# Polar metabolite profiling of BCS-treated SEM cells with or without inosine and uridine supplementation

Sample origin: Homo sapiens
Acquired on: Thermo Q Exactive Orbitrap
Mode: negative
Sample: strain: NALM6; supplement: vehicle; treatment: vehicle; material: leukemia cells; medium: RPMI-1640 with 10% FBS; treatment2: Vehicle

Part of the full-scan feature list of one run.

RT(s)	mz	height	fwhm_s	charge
628	143.109	1.1e5	6	-
628	232.041	9.7e4	19	-
628	162.021	8.5e4	9	-
628	145.052	8.2e4	40	-
629	533.205	1.4e5	16	-
629	326.188	1.1e5	73	-
629	294.179	1.0e5	15	-
629	345.028	9.0e4	8	-
630	135.026	7.9e5	29	-
630	275.013	1.6e5	9	-
630	399.042	1.4e5	33	-
630	409.032	1.2e5	32	-
630	100.008	9.3e4	6	-
630	509.059	8.7e4	31	-
630	153.994	8.5e4	11	-
630	244.971	8.4e4	32	-
630	100.007	8.4e4	27	-
631	341.073	1.2e6	18	-
631	112.989	7.3e5	16	-
631	278.056	3.1e5	48	-
631	229.987	1.6e5	14	-
631	259.977	1.5e5	19	-
631	346.056	1.3e5	32	-
633	170.011	1.9e5	21	-
633	423.069	1.6e5	18	-
633	115.041	1.5e5	9	-
633	465.088	1.5e5	33	-
633	336.327	1.1e5	25	-
633	156.014	8.7e4	7	-
633	335.061	7.3e4	32	-
633	95.014	6.4e4	16	-
634	72.993	3.8e5	7	-
634	303.083	8.7e4	11	-
634	82.961	8.3e4	78	-
634	130.052	5.8e4	11	-
635	87.009	1.0e6	13	-
635	468.066	3.3e5	14	-
635	263.041	2.3e5	20	-
635	557.081	1.7e5	39	-
635	135.048	1.3e5	22	-
635	135.016	1.2e5	25	-
635	113.037	7.9e4	14	-
635	388.966	7.0e4	19	-
635	100.012	6.7e4	9	-
636	117.021	1.1e6	18	-
636	263.022	2.8e5	14	-
636	423.256	2.0e5	8	-
636	357.047	1.3e5	13	-
636	128.000	1.2e5	30	-
636	309.992	1.2e5	25	-
636	139.024	1.2e5	43	-
636	237.125	9.8e4	14	-
636	99.020	8.6e4	11	-
637	334.010	1.8e6	13	-
637	184.987	1.0e6	21	-
637	134.988	2.8e5	6	-
637	451.073	2.4e5	26	-
637	261.948	1.2e5	20	-
637	261.061	1.0e5	41	-
637	218.024	9.0e4	9	-
637	474.975	8.6e4	12	-
637	102.020	6.9e4	11	-
639	72.993	3.7e5	13	-
639	149.010	3.0e5	13	-
639	246.990	1.4e5	9	-
639	162.021	1.2e5	26	-
639	238.008	1.1e5	34	-
639	181.993	5.8e4	8	-
639	171.031	5.2e4	8	-
640	319.011	2.2e5	14	-
640	400.994	1.0e5	21	-
640	171.140	9.8e4	75	-
640	172.987	9.2e4	13	-
640	368.966	8.2e4	67	-
640	144.032	7.9e4	15	-
640	395.083	7.5e4	31	-
640	233.155	6.7e4	6	-
640	421.795	6.4e4	6	-
640	124.042	6.4e4	13	-
640	385.008	5.2e4	7	-
641	235.046	6.4e5	18	1
641	275.041	3.2e5	28	-
641	71.014	3.1e5	74	-
641	365.018	2.0e5	11	-
641	402.011	1.4e5	16	-
641	303.016	1.3e5	14	-
641	213.041	1.1e5	18	-
641	394.992	9.8e4	65	-
641	123.903	9.4e4	50	-
641	135.045	8.5e4	16	-
641	555.065	8.3e4	11	-
641	479.085	7.4e4	21	-
641	176.036	4.8e4	8	-
642	277.056	3.1e5	18	-
642	368.977	1.7e5	12	-
642	491.048	1.4e5	18	-
642	188.021	8.6e4	18	-
642	485.095	7.7e4	12	-
642	365.053	7.5e4	11	-
642	161.037	7.1e4	21	-
